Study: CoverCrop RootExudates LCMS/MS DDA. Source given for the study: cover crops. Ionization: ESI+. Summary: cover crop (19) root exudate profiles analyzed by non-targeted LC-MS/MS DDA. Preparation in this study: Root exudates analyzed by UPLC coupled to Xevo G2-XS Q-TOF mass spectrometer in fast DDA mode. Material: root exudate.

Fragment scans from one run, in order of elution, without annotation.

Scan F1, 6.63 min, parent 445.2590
[
285.1841 999
223.1523 715
427.2681 698
428.2895 648
427.3233 586
299.2967 562
87.0643 495
194.1245 483
145.1088 452
405.2348 428
279.1893 403
295.7377 403
409.2705 403
410.2774 397
219.1789 379
285.1920 372
404.1872 343
286.1912 328
121.0666 318
254.1751 318
191.1065 306
427.2897 303
149.0987 299
354.2266 287
129.0445 281
286.1823 281
144.0662 269
283.1367 267
161.1391 263
303.1294 263
303.2158 263
405.2064 257
373.2560 251
95.0855 244
358.1348 244
367.2323 238
]

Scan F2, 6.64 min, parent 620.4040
[
152.0708 999
216.1497 914
603.3467 754
219.1838 733
466.1284 648
264.1499 593
173.0667 563
203.1546 563
446.1804 542
572.2872 542
489.1274 510
291.0905 500
257.1893 489
567.2507 478
393.2024 467
209.1604 457
598.8132 446
215.0986 436
307.1838 404
173.0553 393
147.0454 382
202.0550 361
297.1865 361
459.7025 351
99.0412 340
350.1567 329
602.3598 329
136.1186 319
328.1468 319
498.3681 319
434.2817 308
558.2986 308
151.0676 301
263.0531 297
604.1602 297
421.1047 287
]

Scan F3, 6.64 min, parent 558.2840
[
224.0922 999
105.0331 197
225.0989 178
558.2895 152
350.2373 151
254.1519 149
235.1399 147
540.2921 137
203.1233 133
450.1078 114
529.2314 110
269.0727 105
105.0431 102
419.2141 102
189.1708 100
299.2000 100
549.7339 93
207.0813 91
107.0903 82
472.2224 79
542.3522 77
471.2283 70
109.0313 68
487.0978 68
225.0895 66
90.0599 65
295.1987 65
339.1503 65
493.2361 65
399.2932 63
515.1972 63
134.0605 61
236.1388 61
478.2944 61
157.0502 58
314.2105 58
]

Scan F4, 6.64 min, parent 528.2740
[
216.0812 999
487.2987 659
469.2841 626
487.2120 626
287.1353 604
99.0527 549
463.8568 516
406.0970 505
511.2330 483
325.1920 472
496.9985 450
331.1387 428
365.1872 417
381.0978 417
168.0729 406
423.9398 395
395.2928 384
419.1288 384
319.1701 373
332.1509 373
430.2576 373
234.1596 362
314.1062 362
212.1023 340
396.6768 340
106.0398 319
483.1142 319
251.9955 308
325.1753 308
420.3010 308
429.0351 308
487.1857 308
271.1577 296
349.0677 296
421.2307 296
421.8365 296
]

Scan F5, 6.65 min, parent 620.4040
[
311.2540 999
149.0317 764
472.2564 725
605.2862 676
579.7319 627
535.2706 539
119.0919 529
247.1741 490
481.3111 431
549.3815 431
253.1154 411
611.3267 411
152.0748 402
401.0630 402
535.1951 382
577.1553 382
152.0639 362
584.2598 362
611.9476 353
185.1321 343
279.1614 343
593.7477 333
563.7578 323
166.0975 314
328.2058 304
318.1227 294
329.1284 294
499.8568 294
449.2796 284
527.7206 274
145.0643 264
380.3095 264
466.1298 264
497.2618 264
159.1083 255
486.7781 255
]

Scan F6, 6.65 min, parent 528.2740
[
511.3011 999
478.3432 939
107.0570 863
344.1894 802
239.0432 666
135.0901 651
488.2321 651
261.0344 590
430.3306 575
467.3077 575
192.1140 545
245.1153 545
496.8165 530
454.2359 484
393.0681 469
380.9469 454
197.1718 439
412.0993 439
453.1998 439
511.2362 439
99.0443 424
367.1913 424
436.2328 424
99.0867 394
375.2188 394
382.6732 394
447.1982 394
487.1665 394
491.2483 394
266.2068 378
268.1380 363
279.2076 363
]

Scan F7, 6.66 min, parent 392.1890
[
335.1910 999
375.2205 692
252.1163 599
249.1711 522
112.1170 515
213.1958 500
181.0908 492
100.1123 484
376.0707 476
309.1096 453
120.0511 446
345.7763 407
347.1839 377
187.1119 361
177.1326 353
238.1113 353
351.1703 300
116.0733 292
265.1541 292
334.1679 277
201.0003 254
356.1799 254
226.1981 238
228.1703 238
266.1950 238
277.1486 238
153.0546 230
351.2020 230
136.1118 223
209.1179 223
263.0999 223
277.2210 223
292.2631 223
239.0890 207
119.0850 200
121.1026 200
]

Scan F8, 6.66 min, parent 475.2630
[
475.2601 999
290.7661 243
393.1542 225
201.1349 181
457.3451 163
417.1748 158
431.2726 135
347.2249 132
241.0648 129
439.2383 129
360.1808 127
377.1306 127
296.2612 122
394.1738 122
457.2531 122
324.0865 116
201.1278 116
285.1869 114
175.1150 109
267.7203 109
389.1294 109
207.0657 106
128.0678 101
439.2855 98
423.2404 96
94.0610 93
184.1709 93
227.1854 91
328.2109 91
446.2306 91
458.3114 88
128.0817 85
252.1497 85
271.1636 85
393.9705 85
250.1348 83
]

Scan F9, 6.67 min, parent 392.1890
[
375.2288 999
335.1398 608
88.0459 575
361.2980 533
223.1047 522
349.1353 511
288.0920 501
141.0885 458
99.0487 448
307.0876 448
335.1849 448
227.0814 437
348.1231 426
392.1860 426
122.0556 405
140.0440 394
201.0060 394
333.1967 394
145.0621 373
242.1049 352
331.2321 352
183.1362 330
347.2258 330
349.2539 330
303.2642 320
193.0593 309
197.0167 309
236.0689 309
117.1397 298
131.0849 298
147.1177 298
154.0518 298
309.2566 298
332.1857 298
378.3152 298
133.0665 288
]

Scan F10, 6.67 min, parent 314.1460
[
152.0356 999
138.0558 239
105.0682 116
152.0701 113
163.1484 106
147.1175 91
107.0854 90
126.0547 87
107.0912 80
91.0555 69
133.1037 67
286.1818 66
158.1192 63
189.1326 56
206.1175 50
138.0641 45
164.1567 44
81.0696 41
167.0888 41
119.0885 40
296.2395 38
278.2101 36
109.0646 33
162.1445 32
174.0946 31
204.1004 30
149.1307 28
180.0689 27
146.1134 26
150.1366 26
228.1041 26
153.0402 25
135.1213 25
149.1023 24
192.0962 24
164.0695 24
]

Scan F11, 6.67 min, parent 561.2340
[
541.2454 999
541.7452 432
410.1974 332
542.2487 130
410.7076 127
460.7244 111
460.2158 85
257.0602 57
344.1780 52
393.0719 44
107.0889 43
379.0560 43
344.1923 42
357.7843 37
491.2197 35
83.0498 34
395.2106 33
525.2882 33
333.0465 33
401.6909 33
431.2026 33
556.3931 33
402.1841 32
344.6640 31
261.0311 31
174.0626 30
481.2360 30
500.2739 30
217.0077 28
344.1642 28
401.1846 28
112.1208 25
401.2060 25
344.1444 24
389.8352 24
]

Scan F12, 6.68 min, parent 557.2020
[
367.1378 999
453.1764 541
281.1010 509
385.1500 426
471.1815 403
299.1102 374
195.0634 220
299.1219 175
282.1129 131
386.1566 117
385.1356 109
471.2065 106
300.1246 92
517.3387 80
373.0356 79
301.7487 66
188.1185 61
360.2201 61
237.1115 58
213.0749 57
173.1001 55
454.1873 53
389.2417 52
237.0871 50
514.2925 50
549.2690 49
127.1202 46
426.9682 44
516.3087 44
273.0366 42
195.0533 41
423.1812 41
225.1351 38
261.0353 38
510.2899 38
435.2171 37
]

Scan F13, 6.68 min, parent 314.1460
[
152.0356 999
163.1494 227
138.0554 201
126.0549 139
105.0696 124
107.0880 98
147.1166 95
180.0720 92
138.0631 90
206.1190 84
152.0717 79
180.0640 69
135.1181 69
204.1097 68
159.1219 67
105.0750 62
161.1313 61
135.1266 60
178.0869 60
93.0686 56
95.0928 56
119.0869 53
153.0373 53
230.1158 46
161.1382 45
161.1038 44
207.1243 44
133.0980 43
121.1003 42
81.0701 41
139.0590 39
105.0810 39
296.2319 37
91.0540 36
287.0678 35
145.1027 35
]

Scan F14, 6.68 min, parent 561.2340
[
541.2471 999
541.7455 427
410.1982 299
410.7083 208
542.2501 139
410.1830 115
344.1679 67
460.7203 64
344.6746 57
257.0718 56
371.6885 55
420.2210 51
460.2175 50
491.7267 45
317.1257 42
409.0632 38
333.0569 37
544.3712 36
379.3001 36
175.1477 35
389.1937 35
518.2257 35
401.6834 34
456.2281 34
227.1356 33
550.7183 33
127.0377 33
344.1795 31
133.1022 30
329.2281 29
396.1938 28
525.9012 28
335.6663 27
459.1902 27
482.2126 27
253.1546 27
]

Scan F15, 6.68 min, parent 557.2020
[
367.1396 999
281.0994 519
299.1124 486
453.1739 356
471.1815 343
385.1537 311
368.1409 177
195.0620 176
471.2010 106
213.0690 84
213.0779 75
471.1588 66
149.1088 65
253.0462 65
511.2261 59
368.1507 59
427.1654 57
472.1836 57
443.2867 54
318.7585 51
319.1003 50
470.8109 50
134.0608 47
385.1266 44
386.1594 42
279.1472 41
300.1143 40
409.2918 39
336.1594 38
417.2582 36
313.1676 32
355.1940 32
386.1383 32
273.1652 31
540.1962 31
131.0708 30
]

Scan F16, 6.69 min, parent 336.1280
[
174.0172 999
319.2275 287
171.1194 274
235.1355 172
123.1145 121
121.1018 117
119.0857 115
273.1821 113
179.1037 107
261.1980 97
201.1252 95
179.1183 91
248.1246 90
283.2059 87
318.2461 87
131.0854 82
203.1395 82
139.1186 78
261.1836 78
161.1360 76
301.1905 75
201.1369 75
243.1740 74
271.2055 74
107.0881 71
191.1161 68
301.2075 68
301.2194 67
225.1718 62
175.1106 61
319.2398 60
227.1842 60
59.0638 57
135.0792 56
277.2455 52
275.2034 49
]

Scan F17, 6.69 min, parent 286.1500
[
138.0563 999
105.0703 581
178.0867 563
166.0954 508
152.0637 452
161.1346 381
145.1103 373
268.2114 373
159.1082 365
199.1441 365
107.0878 349
152.0737 349
166.0834 349
230.1995 341
230.1165 333
145.1007 325
164.0784 309
120.0784 301
254.1288 301
226.2141 285
149.0947 262
150.0944 262
212.0686 254
202.1256 246
229.0817 246
230.1250 246
143.0609 238
217.1141 238
160.0084 222
218.1335 214
243.1339 214
216.1085 206
242.2000 206
268.1563 206
199.1538 204
196.1115 198
]

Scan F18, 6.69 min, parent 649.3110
[
336.1576 999
337.1669 319
609.3786 109
649.3084 85
452.3235 43
609.3960 41
237.1614 34
346.2136 34
637.9288 31
478.1321 31
644.7662 29
601.2498 25
89.0602 25
497.2648 24
420.3287 23
477.2301 22
251.1084 21
453.1649 21
488.1037 21
403.2754 20
517.3452 20
]

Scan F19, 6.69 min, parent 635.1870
[
173.0604 999
174.0653 164
292.1023 87
343.1034 62
358.1066 62
317.1170 61
549.6530 61
336.1639 57
289.1237 54
199.0743 51
452.1796 50
635.1799 50
315.1098 48
163.0553 44
462.1350 40
275.1034 40
247.1799 39
602.8540 37
618.3727 37
334.1118 36
200.0338 35
316.1050 34
633.4086 34
120.0498 34
120.0438 33
480.1374 33
595.2747 32
234.1600 32
239.0716 32
293.0975 32
218.0479 30
133.0688 28
290.0920 28
464.1507 28
434.6832 28
617.3749 28
]

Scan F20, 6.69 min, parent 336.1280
[
174.0186 999
319.2281 175
283.1978 165
255.1748 123
107.0839 121
179.1059 118
273.1902 115
227.1798 100
123.1158 99
111.0878 93
227.1439 81
301.2291 77
180.0913 76
145.0989 75
203.1111 72
217.0866 71
275.2061 66
295.1457 66
165.0890 64
187.1135 64
229.1941 61
131.0891 60
137.0642 60
175.0271 57
207.0921 57
161.1348 55
171.1145 55
261.1815 55
119.0881 54
301.2179 53
285.0396 49
197.9717 46
213.1744 45
262.1178 45
184.1324 40
217.1394 40
]

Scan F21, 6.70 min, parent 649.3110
[
336.1617 999
336.1495 383
337.1595 230
577.4266 196
533.3045 174
326.2864 169
640.9788 164
327.2410 152
492.3513 135
641.4613 135
478.1255 111
488.3133 111
609.3824 109
499.2450 97
361.1399 92
540.2746 89
641.9520 87
133.0860 80
178.1152 80
424.0982 77
366.0889 75
570.3350 72
469.3539 68
549.4000 68
578.2124 65
376.1072 63
437.1194 63
450.9039 63
512.0409 63
641.2197 63
641.4186 63
307.0677 60
422.1939 60
464.3239 60
609.1212 60
617.9109 60
]

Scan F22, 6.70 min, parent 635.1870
[
173.0621 999
174.0668 116
462.1375 107
292.0958 67
343.0986 66
265.1100 64
461.1385 64
343.0869 53
120.0489 53
211.0748 51
308.0944 50
127.0620 47
147.0444 47
368.0818 45
315.1033 43
281.1830 41
290.0775 40
195.0830 38
318.1594 38
468.2962 38
553.7317 38
145.0673 36
169.0750 36
541.7556 33
364.1035 32
375.1654 32
499.1852 32
595.2008 32
166.0895 31
250.0868 30
603.2336 30
472.0068 29
271.2092 28
526.4337 28
139.1225 28
465.1663 28
]

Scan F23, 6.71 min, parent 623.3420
[
205.1598 999
501.3279 647
465.3106 412
152.0707 399
187.1504 371
483.3217 338
466.3238 337
105.0339 294
502.3402 276
175.1534 275
605.3713 250
605.3505 245
587.3304 235
159.1208 226
483.3005 218
313.1829 209
121.0991 207
177.1701 198
121.0780 192
437.3010 187
443.2849 185
493.2714 179
405.2369 178
239.1815 175
447.2842 175
588.3562 173
217.1339 170
107.0885 167
223.1685 162
465.2959 150
121.1075 147
455.3228 147
149.1370 144
508.3747 144
439.2914 139
409.2378 136
]

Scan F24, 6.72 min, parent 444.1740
[
343.1530 999
142.0482 554
409.2732 415
325.1492 242
123.0837 225
344.1539 213
382.1934 179
299.1750 151
426.1942 151
409.2424 145
325.1371 140
427.2935 137
285.1974 128
143.0889 106
225.1649 102
400.1809 99
225.1553 96
111.0851 96
257.1518 94
267.1771 88
413.2333 85
277.1562 84
227.1869 81
111.0751 78
108.0874 70
257.1689 70
344.1705 70
147.1219 69
323.2144 69
133.1029 69
145.0971 67
241.1606 66
271.2127 66
357.1859 66
356.1894 64
203.1540 64
]

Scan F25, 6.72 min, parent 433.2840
[
187.1494 999
415.3098 519
231.1453 468
157.1023 460
227.1435 453
213.1311 430
415.2951 376
161.1331 368
133.1002 358
173.1416 319
159.1265 306
121.1052 301
159.1179 296
135.0889 280
185.1336 280
105.0694 275
145.1058 261
263.1881 261
247.1571 256
229.1293 248
317.2288 228
173.1277 226
117.0749 222
199.1535 220
293.1937 206
203.1850 194
155.0568 185
197.1347 183
341.2594 180
156.0461 175
274.1823 175
119.0848 159
417.1165 159
123.1182 154
226.1669 154
403.3057 152
]

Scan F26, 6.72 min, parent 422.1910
[
303.1612 999
120.0658 930
74.0609 736
229.1551 722
215.1540 620
404.2032 614
201.1680 610
239.1452 581
185.1383 569
187.1527 569
199.1435 566
312.1688 549
107.0862 534
259.1328 498
203.1432 481
225.1310 437
145.1022 427
157.1071 413
149.1300 396
205.1644 396
275.1811 380
161.1339 371
211.1481 368
131.0813 366
386.1976 366
105.0706 361
183.1162 361
405.3301 340
230.1709 340
378.1957 330
143.0857 325
163.1486 320
279.1779 320
119.0859 315
135.1163 315
265.1665 315
]

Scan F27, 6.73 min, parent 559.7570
[
134.0585 999
152.0730 983
134.0675 307
116.0534 246
451.2338 111
255.1737 96
460.2622 95
106.0655 91
349.3023 91
186.0524 84
145.9930 80
213.1627 80
255.1635 75
315.2227 73
467.9458 73
478.1637 73
542.2880 73
429.2942 73
307.0135 71
197.1366 69
505.3452 69
506.3841 69
289.1414 67
315.1620 67
351.0197 67
429.7193 64
111.0450 62
211.1353 62
335.2015 62
401.1084 62
415.2530 62
542.3041 62
542.3313 62
225.1390 60
135.0690 58
177.1648 58
]

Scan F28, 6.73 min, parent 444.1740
[
343.1550 999
142.0504 313
267.1868 182
409.2820 172
427.2871 161
226.1678 127
142.0447 114
156.1090 106
426.1844 98
223.1375 97
313.2285 97
391.2673 96
111.1212 94
299.1567 93
299.1726 87
400.1748 86
228.1539 75
302.1169 75
427.1978 70
195.1202 68
325.1402 68
285.1868 66
391.2526 65
367.2872 64
101.0848 63
344.1548 63
115.0559 62
183.1130 62
211.1142 62
160.0990 61
297.1493 61
412.1659 61
285.1771 60
255.1376 60
253.1908 59
325.1581 59
]

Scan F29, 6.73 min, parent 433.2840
[
145.1024 999
147.1192 720
161.1310 715
415.2937 684
157.1035 622
133.0987 619
415.3092 579
187.1539 568
213.1293 548
375.2731 511
171.1228 486
173.1427 485
173.1339 483
159.1178 482
146.1084 465
187.1457 465
211.1555 455
214.1358 451
203.1407 451
185.1350 441
251.1814 426
119.0846 426
199.1575 411
201.1634 402
175.1175 397
93.0698 392
107.0906 387
129.0713 382
211.1104 377
389.2391 377
133.1059 377
215.1392 368
105.0725 357
213.1636 338
281.2014 338
387.2221 328
]

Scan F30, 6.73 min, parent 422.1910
[
229.1608 999
145.1004 883
147.1147 872
405.3214 843
303.1561 809
199.1604 750
203.1526 679
199.1485 666
120.0725 612
175.1471 607
143.0903 599
285.1560 500
277.1852 478
119.0851 472
120.0636 439
131.0859 439
187.1475 430
157.1093 426
161.1357 390
147.1243 383
376.2108 372
161.1272 361
404.1979 359
149.1357 355
173.1299 349
133.1053 344
159.1131 333
157.1021 330
156.1013 322
167.0793 317
174.1070 317
229.1696 316
197.1339 309
183.1193 300
253.1860 300
332.1822 300
]

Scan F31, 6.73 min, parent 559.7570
[
134.0620 999
152.0742 572
152.0804 279
451.2274 254
254.1583 225
417.2441 213
135.0629 195
152.0633 180
233.1406 131
300.1307 127
176.0352 125
246.1012 119
523.3677 117
105.0311 113
159.0017 104
288.0038 102
517.2936 102
334.1490 92
381.1557 90
315.2203 88
92.0513 86
272.0065 84
421.3151 84
487.3553 84
153.0844 80
454.7193 80
507.3011 80
139.1085 76
451.3077 76
417.2286 74
438.3275 74
525.2413 74
240.1839 70
135.0734 66
183.1250 65
351.7366 65
]

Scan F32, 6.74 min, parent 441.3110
[
117.0919 999
302.2294 710
203.1404 646
175.1497 583
276.0879 521
251.1865 511
236.9385 487
176.1548 479
207.1728 479
98.0836 455
217.1711 447
59.0471 437
333.2451 423
233.1940 407
149.0900 391
157.1102 391
145.0992 375
117.0980 372
401.1772 367
147.1163 365
133.0891 359
359.2641 359
393.3305 359
122.0749 335
137.0941 335
187.0009 335
387.3090 335
423.3335 327
219.1691 319
351.2035 319
119.0852 303
173.1317 303
199.1571 303
285.2120 303
354.1183 303
79.0511 295
]

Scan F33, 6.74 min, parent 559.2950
[
559.2966 999
314.2128 968
134.0574 381
254.1497 367
540.4081 367
134.0646 344
340.1913 253
451.3229 253
152.0699 234
542.3352 223
419.2284 218
518.2244 208
244.1740 203
248.0012 199
370.2179 194
432.2292 194
159.1167 189
271.1424 189
438.2277 189
412.3017 184
228.9967 174
370.1742 174
453.3207 174
541.2937 174
241.1420 169
275.0939 169
322.1280 169
435.3199 169
441.2969 164
217.9988 159
209.1216 154
417.2724 154
442.4908 154
205.1289 144
500.3168 144
542.1686 144
]

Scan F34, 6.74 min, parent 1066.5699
[
152.0710 999
610.4130 499
469.3344 242
470.3490 202
610.3922 198
1066.5698 185
609.3660 176
134.0599 153
604.1939 138
97.0298 116
742.4410 116
116.0535 109
1049.5438 102
742.4163 100
859.9700 100
609.2412 93
608.4048 90
1063.9362 88
1006.3810 85
602.3898 83
375.0858 81
153.0768 71
610.4393 71
937.5144 71
754.4442 69
860.4957 69
373.4516 66
678.8521 66
764.4413 66
1029.8156 66
1047.4763 66
295.1084 64
325.1178 64
657.2119 64
875.4982 64
629.8312 62
]

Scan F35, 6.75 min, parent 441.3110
[
423.3293 999
257.2083 928
59.0521 632
423.2474 558
117.0874 518
177.1683 457
424.3369 454
163.1514 418
370.2162 417
441.3106 371
201.1726 370
161.1386 363
265.1697 363
354.1858 340
285.2486 336
402.1266 336
134.1089 329
177.1214 316
145.0990 303
189.1656 303
259.2180 296
233.0724 289
281.1568 289
341.1141 289
191.1492 282
135.1119 276
159.0874 276
183.1214 276
209.8149 269
353.1954 269
138.1061 262
271.1652 262
205.1622 256
163.1435 248
217.0828 235
270.1359 235
]

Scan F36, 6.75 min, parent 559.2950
[
559.2979 999
315.0899 412
314.2247 366
340.1938 344
515.0810 321
272.0122 298
167.0319 280
120.0643 269
152.0731 246
283.1733 235
293.1618 235
524.3046 235
519.1323 229
417.2466 217
212.0979 212
541.3098 212
439.3508 206
237.1442 195
253.1625 195
363.0607 195
236.1332 189
395.2964 189
477.2329 189
201.1607 183
320.9876 183
462.2861 183
519.2268 183
279.2648 178
175.1111 172
179.0384 172
458.2791 166
136.1187 160
140.0317 160
163.0725 160
254.1473 160
274.1525 160
]

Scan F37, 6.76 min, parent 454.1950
[
396.1789 999
410.2004 602
352.1516 447
410.1852 248
411.1971 237
397.1783 133
353.1573 112
208.1835 78
135.1165 68
411.2338 67
217.0907 66
251.1798 66
137.0634 64
315.2445 54
337.1834 50
446.2112 49
241.1300 45
323.2107 45
157.0996 44
325.1907 44
396.2081 43
436.3225 43
133.0993 41
163.1617 41
205.1220 41
348.1522 41
437.3127 41
361.2973 40
234.0724 39
239.1372 38
257.1970 38
311.2256 38
353.1406 37
189.1637 37
325.2224 37
327.2000 37
]

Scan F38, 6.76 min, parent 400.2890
[
112.1135 999
359.2196 658
289.2197 200
360.2147 89
289.2097 79
360.2290 66
290.2239 53
324.1712 48
113.1136 42
365.2840 42
245.1918 39
253.1689 34
129.0758 31
100.1161 28
141.0570 27
283.1727 27
216.1330 26
303.2079 25
206.1655 25
373.0548 24
143.0852 24
211.1004 24
271.2043 24
99.0446 23
159.1175 23
243.1754 23
359.1402 23
303.1449 21
115.0689 21
229.1259 21
270.1222 21
380.6827 21
]

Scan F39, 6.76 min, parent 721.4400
[
601.3762 999
619.3810 468
469.3291 457
451.3252 416
602.3754 325
680.2885 310
620.3798 161
620.4048 160
681.2918 159
433.3103 134
470.3422 78
223.1647 76
205.1561 75
703.4341 75
401.3102 72
403.3042 72
641.8327 67
650.4302 60
452.3222 58
543.2459 56
544.2668 55
347.1013 54
704.4370 52
487.3523 46
203.1454 45
542.2413 44
325.2613 43
583.3626 42
333.2126 41
434.3133 40
139.1099 39
173.1472 39
187.1423 39
403.3213 38
633.2334 38
175.1428 38
]

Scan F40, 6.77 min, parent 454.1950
[
396.1795 999
410.1928 923
352.1514 507
411.2028 403
410.2074 303
397.1830 134
351.1424 134
411.2287 95
337.1641 77
365.2237 71
414.1834 71
353.1499 65
401.2797 60
217.1256 58
432.7668 57
413.2395 56
351.1284 54
364.2272 52
243.0967 51
185.1359 48
205.2057 48
437.2849 48
318.7545 47
133.0666 46
269.2001 46
356.0132 45
214.0013 41
378.3920 41
397.1604 40
424.7235 40
135.1195 39
213.1947 38
278.1632 38
436.2109 38
227.1758 36
234.0671 36
]
